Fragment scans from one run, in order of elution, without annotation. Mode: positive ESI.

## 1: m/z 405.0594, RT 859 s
251.142:100% 309.210:76% 347.184:66% 253.218:60% 195.086:57% 279.193:43% 277.136:34% 310.202:31% 307.226:29% 252.173:26% 361.235:23% 209.093:22% 267.154:21% 335.149:21% 295.214:18% 333.216:18% 281.156:17% 348.153:17%

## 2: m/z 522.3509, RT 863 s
298.355:100% 270.333:96% 299.360:25% 504.931:17% 271.299:16% 255.078:11% 422.273:10% 312.302:9% 423.349:9% 424.312:8% 349.072:8% 503.332:7% 504.198:6% 463.258:6% 287.116:5% 324.227:5% 518.416:5% 336.178:5%

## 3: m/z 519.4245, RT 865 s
393.110:100% 421.275:67% 311.226:38% 394.131:34% 407.127:34% 403.287:34% 295.167:27% 473.239:24% 439.314:23% 312.227:16% 309.184:16% 365.261:15% 502.993:12% 459.250:11% 474.249:10% 422.298:10% 313.192:8% 337.263:8%

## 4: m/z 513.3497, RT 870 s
495.316:100% 327.114:48% 511.452:38% 283.285:35% 496.312:33% 380.272:28% 479.322:28% 330.209:26% 263.147:24% 164.931:20% 259.077:19% 395.241:19% 437.415:18% 421.366:18% 228.241:17% 195.084:16% 454.320:16% 375.334:16%

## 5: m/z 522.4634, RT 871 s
270.332:100% 395.078:40% 463.364:37% 271.218:33% 409.186:29% 423.202:29% 503.421:25% 504.149:24% 505.015:24% 327.157:23% 381.089:20% 393.366:20% 312.157:18% 319.252:17% 496.944:17% 495.147:16% 421.039:16% 284.959:16%

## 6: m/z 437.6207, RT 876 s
419.348:100% 283.213:30% 420.320:25% 353.279:24% 297.199:18% 163.136:16% 285.255:15% 229.209:14% 295.181:13% 243.146:12% 159.120:12% 311.260:12% 213.153:11% 323.189:8% 245.149:8% 257.099:8% 349.260:8% 269.246:7%

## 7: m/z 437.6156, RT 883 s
419.341:100% 239.089:50% 163.157:34% 421.234:27% 313.176:24% 420.292:23% 283.165:19% 259.135:19% 323.271:17% 350.245:16% 298.239:14% 294.147:14% 293.117:13% 121.098:13% 381.306:13% 257.203:13% 311.198:12% 353.186:11%

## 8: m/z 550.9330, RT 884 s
298.335:100% 535.254:35% 299.240:27% 425.166:19% 532.971:15% 465.219:13% 491.271:12% 393.173:12% 473.293:11% 492.311:10% 533.208:10% 461.328:9% 343.102:8% 521.517:8% 295.178:7% 531.171:6% 535.600:6% 417.084:5%

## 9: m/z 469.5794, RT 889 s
270.168:100% 433.234:42% 400.241:30% 339.185:22% 452.378:22% 450.998:20% 406.220:20% 256.147:19% 451.319:17% 283.144:16% 419.241:16% 329.131:15% 376.209:14% 306.147:13% 338.116:12% 455.428:11% 258.179:11% 357.250:11%

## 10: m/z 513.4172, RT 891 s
323.175:100% 311.289:55% 493.294:41% 283.140:33% 255.083:30% 447.397:30% 327.335:30% 323.336:24% 256.146:23% 435.202:23% 372.179:22% 494.210:22% 327.158:20% 240.144:18% 321.323:18% 304.061:17% 511.772:16% 457.059:16%

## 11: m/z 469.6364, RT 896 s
339.100:100% 300.272:87% 327.214:81% 341.161:61% 283.098:57% 452.204:56% 441.149:46% 399.742:44% 414.678:44% 299.182:42% 247.174:42% 275.160:42% 385.200:39% 419.741:38% 270.298:36% 442.303:35% 405.178:33% 345.116:33%

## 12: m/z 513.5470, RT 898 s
323.221:100% 327.169:41% 495.210:31% 289.145:27% 456.308:23% 494.438:21% 494.817:18% 213.143:18% 469.261:17% 440.354:16% 283.245:16% 472.084:15% 433.344:14% 401.286:12% 262.085:12% 322.991:12% 455.306:11% 373.116:11%

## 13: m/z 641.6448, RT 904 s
521.319:100% 522.284:28% 581.192:13% 582.214:5% 413.193:4% 523.430:3% 461.230:2% 543.450:2% 597.365:2% 523.114:2% 545.240:1% 624.294:1% 503.440:1% 273.053:1% 444.428:1% 583.168:1% 287.181:1% 561.963:1%

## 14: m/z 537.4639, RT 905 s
255.124:100% 518.178:26% 455.272:24% 413.209:24% 479.023:23% 223.085:22% 365.070:22% 527.241:21% 481.181:20% 435.379:19% 504.304:19% 458.178:17% 409.334:16% 521.445:15% 511.305:14% 491.251:13% 529.112:13% 465.249:13%

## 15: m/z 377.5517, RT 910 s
293.195:100% 251.163:48% 253.171:22% 294.198:21% 307.223:20% 297.196:17% 283.237:13% 252.167:13% 183.165:12% 213.213:11% 269.222:9% 279.210:8% 227.133:8% 223.150:8% 197.143:7% 209.122:6% 265.188:6% 199.160:6%

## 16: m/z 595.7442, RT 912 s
313.146:100% 255.121:28% 271.103:15% 314.197:9% 213.128:6% 577.211:5% 256.150:5% 469.110:3% 273.141:2% 272.095:2% 551.201:2% 315.206:2% 414.303:1% 594.231:1% 355.149:1% 523.442:1% 521.428:1% 331.137:1%

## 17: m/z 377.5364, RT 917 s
293.179:100% 251.120:49% 307.187:31% 253.168:28% 297.190:21% 294.150:18% 183.121:16% 283.233:15% 252.152:13% 195.097:11% 269.152:10% 335.220:9% 227.172:9% 279.199:8% 185.118:7% 211.093:7% 157.120:7% 209.070:7%

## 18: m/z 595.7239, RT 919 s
313.163:100% 255.140:23% 271.123:22% 314.103:16% 256.132:5% 355.940:5% 578.312:5% 577.348:4% 272.034:4% 579.353:4% 213.094:4% 470.174:4% 257.117:3% 331.236:3% 575.446:3% 585.880:3% 311.193:3% 315.350:2%

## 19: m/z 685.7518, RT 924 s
515.235:100% 683.284:78% 643.288:59% 396.962:43% 460.397:43% 640.272:40% 630.555:31% 197.053:31% 405.118:30% 232.897:29% 668.486:28% 497.294:28% 576.256:26% 441.147:26% 681.340:25% 375.117:25% 597.272:25% 466.209:23%

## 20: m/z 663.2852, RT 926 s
551.283:100% 607.279:75% 495.234:37% 552.283:36% 496.256:22% 608.268:22% 489.343:16% 405.233:7% 490.412:4% 543.413:3% 481.170:3% 406.239:2% 521.320:1%

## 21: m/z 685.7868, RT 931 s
599.189:100% 669.406:42% 515.267:42% 329.013:42% 572.303:38% 283.959:36% 642.366:35% 501.178:34% 641.429:28% 411.116:27% 649.425:27% 339.115:26% 419.147:25% 643.151:24% 429.187:23% 405.210:22% 542.772:21% 640.308:20%

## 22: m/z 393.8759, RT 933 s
268.174:100% 269.180:27% 267.142:16% 134.095:14% 335.194:13% 323.196:12% 253.224:8% 211.144:7% 251.058:7% 265.229:5% 199.108:5% 377.263:5% 195.055:5% 349.251:5% 336.315:5% 375.262:5% 309.174:5% 311.149:4%

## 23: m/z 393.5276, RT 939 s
268.120:100% 213.056:45% 335.236:35% 337.198:32% 215.162:29% 377.251:28% 375.153:24% 269.092:22% 323.194:20% 251.119:19% 378.366:18% 309.133:18% 199.069:17% 225.139:14% 267.072:13% 210.968:12% 182.014:12% 134.046:12%

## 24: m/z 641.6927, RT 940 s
521.329:100% 522.308:44% 371.217:12% 581.149:9% 523.286:6% 554.121:5% 435.000:5% 369.211:5% 581.961:4% 607.537:4% 594.334:4% 514.332:4% 469.178:3% 436.147:3% 555.078:3% 601.916:3% 462.147:3% 443.302:3%

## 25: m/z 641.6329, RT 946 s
521.309:100% 522.291:33% 581.328:11% 371.259:8% 523.339:8% 462.259:6% 624.741:6% 313.092:5% 607.342:4% 461.446:4% 411.241:4% 607.512:4% 604.085:3% 582.249:3% 561.148:3% 485.238:3% 520.834:3% 611.804:3%

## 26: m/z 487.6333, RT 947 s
445.211:100% 305.249:24% 446.194:12% 441.087:12% 303.116:12% 356.147:12% 407.292:11% 446.453:10% 315.132:10% 468.305:9% 341.304:9% 429.209:8% 469.218:8% 433.334:8% 368.053:7% 473.366:7% 336.179:7% 355.178:6%

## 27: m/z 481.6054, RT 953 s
355.194:100% 356.211:19% 325.195:18% 453.198:4% 326.175:4% 357.229:2% 454.268:2% 463.322:2% 341.147:2% 283.169:1% 309.072:1% 354.240:1%

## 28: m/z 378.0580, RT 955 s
293.200:100% 253.139:82% 171.109:62% 159.096:55% 251.136:50% 157.090:34% 309.190:29% 295.209:25% 197.124:25% 283.203:24% 307.152:22% 199.138:22% 294.209:22% 252.148:20% 211.139:19% 185.114:18% 213.155:17% 269.200:16%

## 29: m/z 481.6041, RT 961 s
355.186:100% 283.141:30% 453.310:19% 325.159:19% 465.154:14% 356.107:10% 436.053:9% 462.178:9% 326.167:8% 375.303:8% 363.209:7% 393.803:7% 225.116:7% 385.116:6% 325.960:5% 133.147:5% 274.210:5% 250.879:5%

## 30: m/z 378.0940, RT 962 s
293.118:100% 251.194:73% 159.142:47% 297.179:28% 253.222:27% 239.085:24% 199.187:24% 195.036:23% 309.351:18% 209.152:17% 249.182:17% 323.241:17% 211.029:16% 307.140:16% 281.271:15% 294.198:15% 226.031:15% 170.988:14%

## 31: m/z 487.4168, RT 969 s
445.215:100% 305.115:34% 446.258:26% 441.209:9% 471.322:8% 444.084:7% 278.272:7% 466.273:7% 442.258:7% 471.120:6% 288.209:6% 315.113:6% 407.334:6% 256.179:5% 469.383:5% 201.085:5% 310.678:4% 339.024:4%

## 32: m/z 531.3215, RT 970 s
349.201:100% 489.280:76% 509.577:47% 513.167:43% 485.336:37% 425.898:31% 490.272:27% 229.116:22% 471.084:22% 522.465:21% 402.242:20% 459.117:20% 515.372:20% 419.366:18% 240.140:15% 514.458:14% 409.209:14% 332.178:13%

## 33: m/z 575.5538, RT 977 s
535.277:100% 295.107:33% 237.128:26% 253.111:22% 455.318:21% 557.085:19% 342.244:13% 533.243:13% 251.053:12% 393.121:10% 195.049:9% 318.147:9% 557.396:9% 495.244:9% 313.334:8% 536.284:8% 340.033:8% 529.351:8%

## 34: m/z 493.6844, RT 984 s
381.229:100% 382.209:30% 269.156:16% 383.313:7% 437.299:2% 337.053:2% 239.188:1% 413.265:1% 474.397:1% 260.022:1% 270.216:1% 339.021:1% 181.022:1%

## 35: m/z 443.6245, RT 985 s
427.270:100% 261.154:70% 316.169:43% 399.159:38% 365.181:31% 133.086:27% 311.335:25% 424.188:24% 396.337:24% 315.210:22% 437.062:19% 278.709:18% 348.148:17% 403.022:16% 343.053:16% 308.178:15% 273.116:14% 180.178:14%

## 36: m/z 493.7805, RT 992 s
381.082:100% 265.259:64% 197.054:60% 269.044:57% 381.230:53% 211.147:46% 353.056:43% 382.178:36% 337.024:36% 256.178:34% 448.336:34% 366.929:32% 183.115:32% 279.274:31% 351.180:31% 429.149:31% 392.429:30% 379.272:30%

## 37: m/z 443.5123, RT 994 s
261.004:100% 381.152:63% 429.019:62% 403.192:56% 427.286:52% 132.147:46% 344.960:41% 408.352:38% 395.709:35% 311.281:33% 399.201:30% 329.147:26% 415.303:26% 173.115:24% 310.887:22% 128.022:22% 389.240:22% 231.990:21%

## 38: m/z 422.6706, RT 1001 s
336.249:100% 337.247:36% 134.120:32% 148.116:20% 322.167:10% 351.301:8% 195.067:8% 377.194:7% 338.288:6% 350.086:5% 364.335:5% 135.115:5% 190.063:4% 296.295:4% 350.247:4% 239.029:4% 320.895:3% 178.034:3%

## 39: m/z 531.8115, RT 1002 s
349.152:100% 489.197:66% 515.162:36% 509.241:34% 263.303:31% 350.075:31% 513.742:30% 510.148:29% 210.090:27% 488.241:24% 284.241:22% 484.450:21% 360.252:19% 373.247:18% 450.147:18% 451.117:18% 466.396:17% 486.334:16%

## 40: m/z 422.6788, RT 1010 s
336.212:100% 337.257:29% 148.099:13% 322.218:11% 134.083:10% 351.315:8% 350.242:7% 338.230:6% 352.251:3% 226.741:3% 162.103:3% 323.243:2% 295.147:2% 377.154:2% 120.074:2% 308.247:2% 296.240:2% 298.179:2%

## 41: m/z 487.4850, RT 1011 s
445.219:100% 446.317:22% 305.044:11% 429.294:8% 447.266:5% 339.085:4% 293.076:4% 435.459:4% 315.023:3% 468.437:3% 443.459:3% 441.178:3% 177.897:3% 259.085:3% 337.178:3% 478.459:3% 335.272:2% 387.241:2%

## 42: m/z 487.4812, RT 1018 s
445.283:100% 305.087:24% 446.259:21% 432.117:11% 360.220:11% 471.335:10% 389.271:9% 367.238:9% 429.290:8% 315.365:7% 184.053:7% 254.147:6% 412.378:6% 447.265:6% 427.116:6% 362.085:5% 465.897:5% 473.116:5%

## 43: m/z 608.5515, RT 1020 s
355.162:100% 519.522:57% 449.225:56% 594.408:55% 552.139:45% 287.032:45% 606.979:45% 489.084:42% 353.303:42% 561.238:42% 589.228:41% 339.149:41% 420.334:39% 269.000:39% 490.054:38% 395.226:37% 561.898:36% 453.084:33%

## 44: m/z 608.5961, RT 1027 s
489.269:100% 549.054:96% 585.366:85% 355.022:83% 270.866:71% 607.095:69% 550.112:57% 589.272:51% 429.395:49% 483.232:48% 561.584:44% 490.240:43% 455.178:40% 531.210:40% 339.053:39% 437.366:37% 475.147:31% 375.337:29%

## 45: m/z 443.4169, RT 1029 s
261.164:100% 383.178:44% 330.898:41% 408.246:41% 399.143:25% 425.187:24% 262.053:23% 397.210:21% 242.147:21% 240.865:18% 425.380:18% 236.084:15% 403.109:15% 344.147:14% 339.086:13% 316.141:13% 333.366:12% 398.365:12%

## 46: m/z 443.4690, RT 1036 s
261.100:100% 273.185:56% 399.145:48% 425.335:46% 427.384:42% 363.209:30% 316.178:29% 420.959:25% 169.084:25% 358.212:24% 323.320:23% 327.210:23% 412.928:22% 427.117:22% 271.147:20% 262.177:20% 429.084:16% 368.275:15%

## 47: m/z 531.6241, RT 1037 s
487.293:100% 349.073:74% 512.389:69% 489.146:44% 482.269:37% 516.178:34% 473.393:33% 418.209:25% 345.334:23% 303.023:23% 430.241:22% 504.209:22% 315.990:22% 331.303:21% 517.397:19% 510.585:19% 359.155:19% 361.022:19%

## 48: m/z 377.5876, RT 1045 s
293.186:100% 251.152:43% 253.150:24% 294.158:24% 307.181:21% 283.182:19% 297.214:15% 197.139:12% 183.120:11% 227.176:10% 308.166:10% 269.216:10% 213.171:9% 209.088:9% 223.109:9% 252.191:9% 335.225:8% 279.152:8%

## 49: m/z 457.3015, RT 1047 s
422.262:100% 329.156:90% 441.297:74% 328.211:73% 261.064:64% 232.147:64% 315.127:63% 329.759:52% 330.678:50% 225.897:45% 436.209:44% 393.897:43% 227.208:35% 386.928:35% 402.210:33% 439.224:33% 300.178:33% 385.116:30%

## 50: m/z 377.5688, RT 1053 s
293.179:100% 251.149:49% 297.232:21% 223.146:19% 294.160:17% 283.228:16% 307.178:15% 253.220:14% 237.131:14% 197.079:13% 227.064:13% 185.171:12% 213.171:11% 183.098:11% 252.018:10% 358.241:8% 265.203:8% 169.127:7%

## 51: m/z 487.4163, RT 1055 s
445.230:100% 305.150:26% 446.186:20% 476.763:9% 315.115:9% 339.135:9% 471.245:9% 373.173:8% 459.928:8% 468.204:8% 338.680:8% 282.147:8% 457.150:7% 416.209:7% 447.178:7% 442.084:6% 376.209:6% 444.531:5%

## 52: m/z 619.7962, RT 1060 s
405.333:100% 421.317:94% 461.217:46% 479.247:36% 422.308:27% 406.340:19% 481.199:18% 539.225:17% 463.224:14% 495.033:14% 309.237:12% 509.058:12% 462.185:11% 499.307:9% 480.188:8% 281.207:7% 337.161:7% 295.215:6%

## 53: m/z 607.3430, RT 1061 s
489.282:100% 487.198:85% 405.326:51% 605.215:49% 591.263:45% 547.209:41% 589.290:39% 588.523:36% 552.530:35% 579.188:33% 487.370:33% 568.272:32% 605.677:31% 521.365:30% 551.742:29% 271.241:27% 565.725:26% 600.276:25%

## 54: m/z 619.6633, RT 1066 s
421.309:100% 405.352:93% 461.240:49% 479.224:39% 422.354:32% 406.339:30% 539.174:25% 481.198:17% 559.167:14% 462.243:14% 309.281:13% 459.194:13% 463.194:13% 509.057:13% 480.226:12% 281.254:12% 495.087:11% 541.237:7%

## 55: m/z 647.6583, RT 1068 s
441.246:100% 591.299:44% 385.238:34% 442.272:23% 347.130:16% 592.303:14% 329.121:11% 234.996:10% 386.181:8% 291.153:7% 593.419:7% 629.201:7% 440.786:6% 535.329:5% 479.241:5% 536.249:4% 272.986:4% 637.072:4%

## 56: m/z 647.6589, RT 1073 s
441.275:100% 591.297:45% 385.218:25% 442.274:19% 329.140:17% 347.133:14% 592.297:13% 386.192:12% 291.092:12% 273.091:9% 601.312:9% 535.172:8% 235.034:7% 330.230:4% 367.057:4% 403.272:4% 348.240:4% 593.307:4%

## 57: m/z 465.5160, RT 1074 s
405.309:100% 279.168:23% 406.337:18% 369.255:13% 253.119:10% 280.160:6% 309.237:5% 404.292:4% 281.156:4% 267.140:4% 269.248:3% 254.191:3% 293.160:3% 307.183:3% 335.175:3% 363.267:3% 407.311:2% 370.200:2%

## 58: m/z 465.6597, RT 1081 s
405.301:100% 279.151:28% 406.318:24% 253.178:14% 407.273:7% 404.318:7% 369.198:6% 280.221:5% 457.803:4% 269.198:4% 281.210:3% 403.866:3% 293.257:3% 366.986:3% 155.022:3% 307.203:3% 309.223:2% 385.270:2%

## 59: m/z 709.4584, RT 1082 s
693.285:100% 695.322:72% 694.310:57% 421.234:22% 707.445:16% 664.343:14% 661.518:14% 655.237:12% 331.679:12% 690.736:12% 477.190:12% 295.036:11% 587.447:10% 677.693:10% 662.239:10% 689.463:10% 619.193:10% 435.267:10%

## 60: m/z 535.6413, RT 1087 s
409.154:100% 437.328:81% 301.233:45% 410.156:27% 438.349:23% 455.333:21% 465.197:12% 451.223:11% 311.226:9% 411.170:8% 517.279:7% 518.360:7% 302.315:7% 175.073:6% 456.315:6% 419.362:6% 213.255:5% 420.338:5%

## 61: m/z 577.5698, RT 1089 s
559.273:100% 453.187:76% 409.156:48% 535.291:47% 497.354:37% 479.348:37% 541.233:37% 517.275:29% 560.257:27% 454.184:20% 536.238:18% 498.306:15% 410.144:13% 461.382:13% 542.241:12% 480.348:12% 518.245:9% 189.170:8%

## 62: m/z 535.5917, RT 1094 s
409.135:100% 437.328:69% 301.204:45% 410.137:29% 438.322:24% 455.299:17% 411.172:8% 451.201:7% 456.388:7% 419.271:6% 517.183:6% 315.197:6% 329.231:5% 465.188:5% 518.217:4% 311.244:4% 185.091:4% 517.343:4%

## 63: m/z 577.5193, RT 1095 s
559.261:100% 453.153:73% 535.261:54% 541.252:53% 409.147:50% 497.353:35% 560.245:33% 479.318:32% 517.251:29% 542.264:22% 410.145:18% 454.150:18% 498.389:17% 536.230:15% 461.286:12% 437.117:12% 480.343:12% 561.277:10%

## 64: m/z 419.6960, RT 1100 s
335.230:100% 295.187:54% 283.166:53% 297.264:38% 239.180:36% 322.266:33% 159.086:31% 321.237:31% 267.132:30% 189.168:29% 281.207:27% 323.165:27% 187.144:27% 336.182:26% 163.082:26% 241.191:26% 337.209:25% 171.159:23%

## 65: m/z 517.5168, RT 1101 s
419.337:100% 437.314:49% 297.235:45% 420.323:37% 433.218:33% 163.164:31% 283.186:30% 298.196:24% 461.110:20% 295.195:20% 257.325:18% 393.199:18% 149.070:18% 391.117:17% 323.320:16% 243.109:15% 379.084:14% 393.683:14%

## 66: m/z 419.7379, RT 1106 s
335.237:100% 295.220:79% 323.225:50% 283.158:37% 269.156:35% 293.116:35% 239.095:34% 281.154:31% 255.131:30% 297.253:30% 267.153:28% 163.140:27% 309.191:23% 324.295:22% 157.081:21% 336.226:20% 349.254:20% 377.292:20%

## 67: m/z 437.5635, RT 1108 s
311.181:100% 301.205:67% 421.279:41% 207.160:36% 163.112:32% 419.335:28% 367.295:24% 422.349:22% 354.225:22% 325.135:21% 312.247:21% 313.300:20% 302.213:17% 267.145:17% 231.065:16% 286.199:16% 394.363:15% 235.192:15%

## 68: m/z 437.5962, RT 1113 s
301.227:100% 311.280:79% 419.258:38% 302.287:33% 312.229:31% 281.080:29% 156.053:29% 418.964:28% 217.178:27% 414.116:27% 421.176:27% 367.183:26% 395.257:25% 237.121:23% 316.210:20% 271.162:19% 340.369:19% 133.022:19%

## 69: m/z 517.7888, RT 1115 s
419.315:100% 349.238:31% 281.093:30% 454.086:30% 437.292:26% 393.039:26% 205.141:25% 433.197:25% 337.209:23% 163.099:20% 420.289:20% 269.178:19% 257.099:19% 155.147:18% 215.096:18% 293.334:15% 297.212:15% 311.272:15%

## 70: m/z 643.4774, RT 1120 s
638.959:100% 635.148:64% 573.897:59% 281.991:58% 596.803:56% 334.959:52% 525.053:52% 556.240:50% 584.176:47% 542.709:42% 618.210:42% 393.084:40% 472.255:39% 599.150:37% 361.959:37% 473.196:37% 620.241:37% 625.555:35%

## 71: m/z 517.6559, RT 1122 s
419.292:100% 358.084:64% 499.906:54% 379.991:52% 199.147:50% 437.337:50% 420.347:47% 442.807:45% 427.266:41% 256.959:39% 487.178:37% 353.269:37% 243.289:36% 235.949:36% 237.869:36% 474.951:35% 413.303:34% 355.240:33%

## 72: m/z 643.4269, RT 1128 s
633.678:100% 599.210:77% 597.502:62% 600.459:58% 478.901:48% 511.241:48% 617.647:47% 467.116:45% 473.116:43% 273.085:39% 215.147:38% 552.021:37% 594.972:31% 564.387:30% 580.870:30% 578.897:29% 537.303:29% 579.372:28%

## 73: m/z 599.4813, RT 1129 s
470.401:100% 438.741:88% 590.272:84% 502.059:49% 174.991:49% 470.735:48% 579.243:46% 512.334:39% 503.429:35% 422.211:35% 581.217:35% 597.428:31% 511.053:30% 560.781:28% 582.401:28% 541.147:27% 529.976:25% 450.471:23%

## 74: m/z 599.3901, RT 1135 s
552.701:100% 581.258:100% 570.027:84% 535.241:84% 576.523:75% 554.304:71% 349.865:56% 591.586:56% 554.837:51% 575.054:50% 540.086:49% 555.152:48% 532.804:47% 572.959:46% 484.197:46% 597.834:46% 423.241:40% 465.741:39%

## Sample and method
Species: Fungi
Mass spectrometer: amaZon X
Preparation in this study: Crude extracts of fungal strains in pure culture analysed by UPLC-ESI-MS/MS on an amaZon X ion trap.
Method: UPLC-ESI-MS/MS, amaZon X
Setting: root endosphere isolate
Material: crude extract of pure fungal culture
Data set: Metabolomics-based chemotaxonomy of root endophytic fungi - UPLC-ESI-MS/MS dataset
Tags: Endophytes, Fungi
Repository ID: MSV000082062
